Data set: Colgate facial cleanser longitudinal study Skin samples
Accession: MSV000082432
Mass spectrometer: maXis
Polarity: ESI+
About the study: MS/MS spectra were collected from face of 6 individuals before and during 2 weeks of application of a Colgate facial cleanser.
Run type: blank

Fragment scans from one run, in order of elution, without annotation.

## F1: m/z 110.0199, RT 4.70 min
98.5130   100% / 98.8191   7% / 99.0129   18% / 107.7737   6%

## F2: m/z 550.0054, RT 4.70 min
115.9595   54% / 121.9553   22% / 131.9756   25% / 133.9690   100% / 175.9899   18% /
202.9656   19% / 204.9618   22% / 247.9352   31% / 287.9665   21% / 321.9368   18% /
331.2110   21% / 340.9171   21% / 410.8819   21% / 460.9717   20% / 527.0087   24% /
527.9955   26% / 528.9885   22% / 532.8511   20%

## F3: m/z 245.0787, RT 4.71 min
155.0678   53% / 191.1417   46% / 205.1138   33% / 210.1188   40% / 211.0366   100%

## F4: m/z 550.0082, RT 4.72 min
115.9575   44% / 117.9545   31% / 133.9654   50% / 151.9767   31% / 169.0487   28% /
227.9221   58% / 229.9274   60% / 235.9837   44% / 246.9195   30% / 312.9670   32% /
315.2148   29% / 389.0992   35% / 451.9702   34% / 453.9463   30% / 508.9499   32% /
526.9996   100% / 527.9910   59% / 538.4836   34%

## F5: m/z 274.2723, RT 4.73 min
113.0652   18% / 181.1293   11% / 229.9890   12% / 230.0074   14% / 231.9873   7% /
233.9824   10% / 255.2365   12% / 274.2697   100%

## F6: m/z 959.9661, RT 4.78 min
164.9758   23% / 174.2148   8% / 401.3072   9% / 462.2140   18% / 467.9347   30% /
565.9897   17% / 605.2930   9% / 694.9677   16% / 722.9801   20% / 773.0275   12% /
798.1310   10% / 826.9697   17% / 842.8377   23% / 917.2510   8% / 923.0226   9% /
954.9907   16% / 957.9969   35% / 959.9709   100%

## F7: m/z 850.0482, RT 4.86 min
236.9586   5% / 254.9654   4% / 299.9332   4% / 319.9315   5% / 350.9590   4% /
358.9358   4% / 411.9442   5% / 431.9511   4% / 521.9553   4% / 563.9689   8% /
583.9724   6% / 593.0316   4% / 635.9606   5% / 675.9786   17% / 693.9918   5% /
808.0015   100% / 809.0077   16% / 850.0442   56%

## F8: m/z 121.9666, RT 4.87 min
103.9582   5% / 113.9639   7% / 121.9666   100%

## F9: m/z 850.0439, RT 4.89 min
175.9902   6% / 227.9295   4% / 247.9335   4% / 297.9343   7% / 299.9212   5% /
319.9333   11% / 391.9257   4% / 453.9500   4% / 543.9687   7% / 563.9636   7% /
564.9592   5% / 583.9670   6% / 656.9843   4% / 676.0010   6% / 695.9869   4% /
807.9968   100% / 809.0042   19% / 850.0432   32%

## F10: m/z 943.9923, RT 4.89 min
254.9797   6% / 257.0205   8% / 269.0265   6% / 293.0370   6% / 300.9065   10% /
333.1562   11% / 358.8651   5% / 381.0325   8% / 470.9485   4% / 536.7668   5% /
567.0107   11% / 611.1108   8% / 629.0860   5% / 677.9463   6% / 739.0532   5% /
742.8137   5% / 781.1247   6% / 943.9866   100%

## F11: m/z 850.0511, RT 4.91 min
179.0568   5% / 246.9197   8% / 299.9234   5% / 359.9613   6% / 389.0020   5% /
436.9312   5% / 448.0454   7% / 543.9445   5% / 563.9546   12% / 565.1318   6% /
622.0290   5% / 655.9762   7% / 675.9768   11% / 807.9945   100% / 809.0000   19% /
810.0195   5% / 828.0237   5% / 850.0479   83%

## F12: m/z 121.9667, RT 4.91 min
103.9567   15% / 121.9673   100%

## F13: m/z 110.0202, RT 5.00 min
80.9412   43% / 87.0034   100% / 99.0501   46% / 99.9487   15% / 100.9506   38%

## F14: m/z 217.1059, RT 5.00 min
105.0338   32% / 129.1238   16% / 133.9284   11% / 151.9363   39% / 158.9267   16% /
162.9667   5% / 174.9556   20% / 193.9816   20% / 207.0223   16% / 217.1029   100%

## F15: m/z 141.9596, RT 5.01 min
95.0839   6% / 113.0950   17% / 113.9681   23% / 114.9760   5% / 131.9763   100% /
141.9572   26%

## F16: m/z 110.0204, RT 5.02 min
81.9342   67% / 88.0048   85% / 98.0150   100% / 98.9514   54% / 107.0168   54%

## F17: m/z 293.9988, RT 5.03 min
206.9758   18% / 207.9816   82% / 208.9903   77% / 209.1125   20% / 228.9083   30% /
229.9498   25% / 238.9886   24% / 245.9652   19% / 249.9626   24% / 250.0597   39% /
250.9706   32% / 250.9991   31% / 251.9738   39% / 252.9749   100% / 253.9262   15% /
270.9195   20% / 270.9681   28% / 270.9870   41%

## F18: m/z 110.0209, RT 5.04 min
82.9395   31% / 87.0062   100% / 90.0066   50% / 91.9562   51% / 98.9530   30% /
99.0129   80% / 100.9358   16%

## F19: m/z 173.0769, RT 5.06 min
131.9309   26% / 133.9312   20% / 153.9498   53% / 166.9362   5% / 167.8417   13% /
167.9488   15% / 173.0755   100%

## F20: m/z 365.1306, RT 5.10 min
161.0028   6% / 167.0517   2% / 187.9551   5% / 214.9138   12% / 251.0089   7% /
307.1444   8% / 338.9195   5% / 342.1513   8% / 343.1850   9% / 357.1707   6% /
363.1691   8% / 363.1966   7% / 365.1310   100%

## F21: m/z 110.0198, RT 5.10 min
82.9372   15% / 98.5131   100% / 99.5320   14% / 100.9450   14%

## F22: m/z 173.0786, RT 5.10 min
109.1049   13% / 109.9608   8% / 131.9291   28% / 145.9884   20% / 149.9428   58% /
150.9407   16% / 173.0807   100%

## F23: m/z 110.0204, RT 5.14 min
84.0432   57% / 87.0040   18% / 99.0147   100%

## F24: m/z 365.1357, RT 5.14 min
91.0228   12% / 149.0559   14% / 161.0081   14% / 167.9946   10% / 193.0137   11% /
301.1351   11% / 319.1498   10% / 320.1530   7% / 321.0414   12% / 326.0614   10% /
327.1196   8% / 341.1821   11% / 363.1740   11% / 365.1348   100%

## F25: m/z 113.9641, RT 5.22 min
101.1035   4% / 113.9643   100%

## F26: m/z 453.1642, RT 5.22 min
78.9782   5% / 115.9605   15% / 187.1538   17% / 192.9967   15% / 201.1255   18% /
242.9540   5% / 253.1523   11% / 254.9125   16% / 279.1064   12% / 295.1170   22% /
393.3000   10% / 408.7283   5% / 430.0165   11% / 453.1616   100%

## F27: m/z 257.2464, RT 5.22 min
115.0718   13% / 119.0853   25% / 135.0797   48% / 184.9987   20% / 203.1790   5% /
209.0251   20% / 210.0304   28% / 210.9540   19% / 225.0122   19% / 227.0101   17% /
233.9940   13% / 236.0904   21% / 239.1453   4% / 241.0276   19% / 249.0253   20% /
257.2463   100%

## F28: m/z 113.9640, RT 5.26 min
89.9336   30% / 113.9625   100%

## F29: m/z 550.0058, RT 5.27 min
113.9670   28% / 115.9604   100% / 133.9714   41% / 167.9382   32% / 211.9449   23% /
228.9094   24% / 236.9613   24% / 246.9237   22% / 309.0734   24% / 319.9283   34% /
321.9307   52% / 339.2262   23% / 376.0074   33% / 409.9810   21% / 413.8748   25% /
453.9462   33% / 485.1339   22% / 526.9930   32%

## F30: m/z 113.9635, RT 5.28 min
103.0113   8% / 105.9419   13% / 113.9635   100%

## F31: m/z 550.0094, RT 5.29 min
95.0074   50% / 115.9625   69% / 117.9583   28% / 133.9671   100% / 151.9763   38% /
167.9350   28% / 193.0498   41% / 208.9683   26% / 228.9059   39% / 254.9827   37% /
268.9159   24% / 321.9321   81% / 380.0088   41% / 424.4702   26% / 433.9488   26% /
526.9971   34% / 530.9954   30% / 545.9401   33%

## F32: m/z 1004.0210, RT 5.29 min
267.0141   22% / 325.0194   12% / 352.1879   12% / 411.9334   16% / 573.0046   15% /
641.0114   18% / 761.0259   14% / 767.9157   11% / 776.2852   16% / 781.0034   17% /
940.9455   13% / 944.0028   100% / 944.9836   27% / 945.0300   24% / 964.2880   13% /
983.0126   11% / 985.9919   18% / 1000.9734   20%

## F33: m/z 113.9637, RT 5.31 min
84.9632   31% / 102.5058   38% / 113.9644   100%

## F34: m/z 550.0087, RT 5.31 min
115.9594   40% / 132.9742   41% / 133.9726   100% / 141.9628   40% / 239.0901   47% /
299.9155   35% / 342.9711   35% / 377.0880   42% / 381.0111   35% / 433.9390   35% /
440.9855   35% / 512.0901   36% / 525.9894   40% / 526.9977   99% / 527.4939   59% /
528.5081   37% / 530.4999   34% / 538.4921   57%

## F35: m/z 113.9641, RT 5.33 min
90.9481   35% / 91.5054   54% / 113.9638   100%

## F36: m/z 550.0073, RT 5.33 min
115.9584   100% / 133.9711   93% / 151.9806   52% / 203.0227   36% / 222.0328   39% /
228.9189   56% / 229.9235   44% / 236.9539   43% / 238.9528   41% / 247.9320   44% /
291.9376   40% / 299.9251   36% / 310.8864   36% / 357.1918   55% / 411.9457   45% /
507.9794   41% / 508.9905   93% / 526.9872   84%

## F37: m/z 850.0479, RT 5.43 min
228.9114   5% / 229.9208   4% / 246.9194   4% / 319.9296   6% / 360.9498   3% /
412.9332   4% / 431.9457   6% / 440.0049   4% / 452.9110   4% / 452.9564   3% /
563.9867   4% / 675.9807   13% / 696.0166   6% / 762.8907   4% / 808.0001   100% /
809.0113   19% / 810.0244   4% / 850.0519   33%

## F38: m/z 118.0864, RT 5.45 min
109.3698   3% / 118.0855   100%

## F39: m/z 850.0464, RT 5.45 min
222.9194   5% / 230.9275   6% / 236.9643   6% / 245.9390   8% / 256.9658   5% /
317.9438   8% / 328.9745   7% / 439.1003   6% / 451.9501   6% / 563.9883   15% /
569.3209   5% / 583.9621   7% / 655.9768   7% / 675.9823   30% / 676.9808   7% /
808.0002   100% / 808.9971   14% / 850.0565   47%

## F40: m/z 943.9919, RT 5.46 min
226.9492   7% / 359.0099   8% / 361.1399   6% / 363.8300   8% / 439.9233   4% /
453.1664   7% / 490.0942   5% / 502.9428   5% / 552.7026   5% / 577.1134   4% /
613.5729   5% / 631.0990   4% / 707.0782   4% / 828.8954   5% / 837.9841   7% /
901.9962   4% / 903.0886   5% / 943.9916   100%

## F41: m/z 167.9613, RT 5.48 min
105.0317   16% / 105.9639   100% / 144.1409   7% / 149.9455   22% / 150.9648   12% /
151.9472   10% / 162.0156   19%

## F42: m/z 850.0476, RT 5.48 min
215.9724   4% / 228.9135   5% / 267.9356   4% / 299.9262   4% / 317.9373   4% /
319.9350   5% / 359.9539   7% / 423.1846   4% / 524.9855   4% / 543.9542   5% /
565.9839   4% / 584.9775   4% / 599.0485   4% / 635.9857   4% / 694.0031   4% /
808.0014   100% / 809.0067   18% / 850.0471   46%

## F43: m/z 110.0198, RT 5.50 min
98.5144   100% / 99.5116   11% / 100.9462   15%

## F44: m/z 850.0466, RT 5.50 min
245.9410   8% / 272.8958   5% / 332.9399   4% / 383.9393   5% / 391.9355   5% /
440.9348   4% / 480.9805   4% / 543.9580   8% / 551.9775   4% / 563.9722   8% /
583.9743   6% / 655.9703   7% / 675.9769   16% / 717.2200   5% / 808.0019   100% /
808.9910   26% / 810.0322   6% / 850.0475   47%

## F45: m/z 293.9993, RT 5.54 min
179.0673   38% / 186.8746   15% / 193.0796   16% / 207.9960   20% / 208.9823   49% /
216.9849   14% / 223.9711   13% / 224.9840   17% / 236.1410   16% / 246.8798   14% /
249.0851   14% / 250.0059   23% / 250.9701   41% / 251.9731   32% / 252.9786   100% /
270.9849   25% / 276.0447   12% / 286.8865   12%

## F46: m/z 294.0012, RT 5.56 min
137.9660   12% / 207.9824   15% / 208.9765   22% / 245.9726   13% / 247.2048   9% /
250.9563   13% / 251.9715   47% / 252.9733   100% / 255.8321   5% / 264.0366   5% /
268.9877   21% / 269.9436   8% / 269.9826   12% / 270.9838   10% / 287.9987   9%

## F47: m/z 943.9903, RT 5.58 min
210.0829   9% / 313.0107   13% / 382.0611   13% / 406.0208   10% / 513.0444   7% /
673.9286   12% / 686.9360   10% / 688.0634   7% / 824.8607   9% / 872.9471   9% /
886.3202   13% / 896.9369   9% / 900.9205   11% / 901.2428   9% / 904.9590   10% /
917.9632   9% / 922.0765   11% / 943.9973   100%

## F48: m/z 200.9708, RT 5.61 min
115.9762   68% / 159.9764   96% / 177.9632   100% / 178.0905   23% / 178.9556   99%

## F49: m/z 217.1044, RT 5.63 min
97.0997   25% / 157.0728   20% / 169.9499   14% / 174.9532   15% / 192.9681   30% /
198.1190   9% / 217.1011   100%

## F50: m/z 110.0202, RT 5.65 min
82.9363   54% / 86.1059   33% / 87.0007   70% / 98.9476   98% / 99.9479   30% /
100.0138   59% / 110.0225   100%

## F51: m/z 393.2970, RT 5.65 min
108.0800   9% / 229.0468   8% / 239.0277   10% / 266.8893   6% / 281.1713   4% /
291.0081   6% / 307.1286   10% / 313.1913   6% / 327.1539   11% / 329.1780   6% /
330.3498   6% / 333.0788   5% / 333.2008   9% / 335.0867   6% / 348.1870   9% /
359.1061   5% / 365.1919   5% / 393.2977   100%

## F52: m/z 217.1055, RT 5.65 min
150.9729   15% / 152.9688   23% / 154.9870   17% / 177.0645   23% / 195.9505   28% /
203.0139   22% / 217.1021   100%

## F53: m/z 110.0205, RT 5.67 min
82.9246   31% / 85.9387   27% / 87.0047   100% / 90.0847   11% / 98.0169   53% /
98.9429   26% / 99.0169   87% / 100.9490   78%

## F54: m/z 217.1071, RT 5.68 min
156.0888   18% / 166.8968   4% / 199.1369   17% / 203.9385   26% / 217.1080   100%

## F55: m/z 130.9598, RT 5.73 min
90.9035   8% / 120.8399   3% / 121.9675   100%

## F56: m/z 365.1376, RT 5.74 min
193.9824   61% / 195.1203   57% / 231.1815   82% / 249.9887   100% / 274.9898   97% /
285.3493   85% / 297.8818   49% / 304.2356   95% / 317.2020   44% / 320.9587   85% /
339.2083   20% / 345.2068   84% / 359.2410   74%

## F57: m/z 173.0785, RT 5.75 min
131.9336   40% / 149.9529   39% / 151.0940   5% / 155.1051   18% / 156.0357   19% /
173.0751   100%

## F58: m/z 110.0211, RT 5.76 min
87.0036   58% / 91.0007   60% / 98.0145   100%

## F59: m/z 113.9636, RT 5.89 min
94.0040   60% / 107.9407   43% / 113.9627   100%

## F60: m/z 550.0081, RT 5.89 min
115.9621   100% / 133.9699   90% / 151.9818   25% / 229.9188   28% / 247.9306   36% /
268.9294   31% / 277.9355   25% / 285.2380   22% / 291.9409   25% / 341.9405   25% /
362.0807   26% / 363.8587   37% / 379.0442   25% / 463.0397   24% / 526.9948   64% /
527.4954   45% / 530.9906   34% / 539.5084   24%

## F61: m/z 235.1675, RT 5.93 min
163.0731   11% / 164.9811   13% / 169.9597   11% / 179.1167   10% / 189.8771   7% /
192.9925   11% / 211.9857   10% / 219.1018   10% / 235.1686   100%

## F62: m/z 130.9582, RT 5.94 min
113.9659   23% / 121.9648   100% / 130.9601   7%

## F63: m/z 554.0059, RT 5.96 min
95.0089   100% / 123.9520   64% / 127.9514   59% / 168.1277   29% / 215.0862   28% /
233.9273   35% / 321.9245   26% / 337.1130   27% / 339.9351   29% / 343.9191   27% /
369.9671   39% / 377.2199   32% / 419.2316   25% / 454.9314   41% / 472.9433   35% /
484.9868   30% / 512.9865   56% / 530.9829   30%

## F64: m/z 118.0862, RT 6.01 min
90.8472   4% / 107.9424   12% / 111.9717   11% / 118.0870   100%

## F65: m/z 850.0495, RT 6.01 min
236.9548   8% / 245.9374   7% / 248.9097   5% / 257.9449   5% / 267.1525   6% /
411.9533   8% / 431.9545   6% / 460.0146   5% / 460.9833   5% / 472.9367   5% /
474.0729   5% / 543.9682   8% / 580.9810   6% / 675.9605   10% / 696.9799   5% /
807.9941   100% / 808.9952   15% / 850.0401   32%

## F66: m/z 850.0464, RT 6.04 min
227.9303   5% / 234.9631   8% / 238.9561   5% / 246.9202   5% / 299.9270   11% /
319.9269   8% / 337.1178   10% / 343.2153   5% / 411.9377   7% / 415.0166   5% /
441.9988   5% / 543.9565   10% / 563.9614   10% / 655.9764   6% / 675.9785   11% /
694.0106   6% / 807.9963   100% / 809.0056   32%

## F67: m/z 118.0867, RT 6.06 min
93.2423   4% / 99.9450   10% / 118.0861   100%

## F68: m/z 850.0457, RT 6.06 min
175.9903   7% / 248.9135   7% / 271.9373   6% / 317.9427   11% / 320.9152   10% /
339.9387   7% / 341.9376   6% / 421.9784   6% / 543.9567   9% / 635.9664   8% /
655.9716   6% / 656.9663   5% / 675.9767   13% / 676.9673   7% / 808.0017   100% /
808.9907   16% / 810.0094   8% / 850.0522   66%

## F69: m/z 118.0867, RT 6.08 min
108.9605   13% / 118.0879   100%

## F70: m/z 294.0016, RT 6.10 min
119.9575   15% / 133.9804   22% / 199.1090   13% / 207.0094   7% / 207.9833   11% /
208.9798   33% / 217.9551   18% / 223.9852   18% / 235.1669   15% / 251.9743   14% /
252.9771   100% / 269.9818   14% / 272.0025   14% / 275.0458   11% / 294.0055   16%

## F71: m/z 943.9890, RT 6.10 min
178.0825   11% / 183.1724   12% / 284.0829   10% / 357.6902   10% / 359.0398   7% /
393.3105   13% / 487.7282   13% / 544.7420   9% / 559.0248   9% / 589.1771   12% /
613.1927   11% / 634.9994   10% / 717.0287   8% / 919.0327   14% / 920.9928   10% /
923.1678   12% / 923.9911   16% / 943.9944   100%

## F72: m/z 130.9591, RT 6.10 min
90.9024   8% / 103.9602   18% / 112.0724   6% / 113.9626   28% / 121.9663   100%

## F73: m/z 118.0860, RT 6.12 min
98.9510   28% / 107.9401   4% / 118.0872   100%

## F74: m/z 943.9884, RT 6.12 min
342.1149   11% / 349.1982   17% / 367.7089   4% / 373.0540   15% / 549.8409   12% /
553.0517   6% / 639.0649   10% / 665.3761   8% / 687.2726   8% / 832.1254   4% /
840.0942   9% / 892.8328   9% / 905.9724   5% / 920.0068   5% / 943.9896   100%
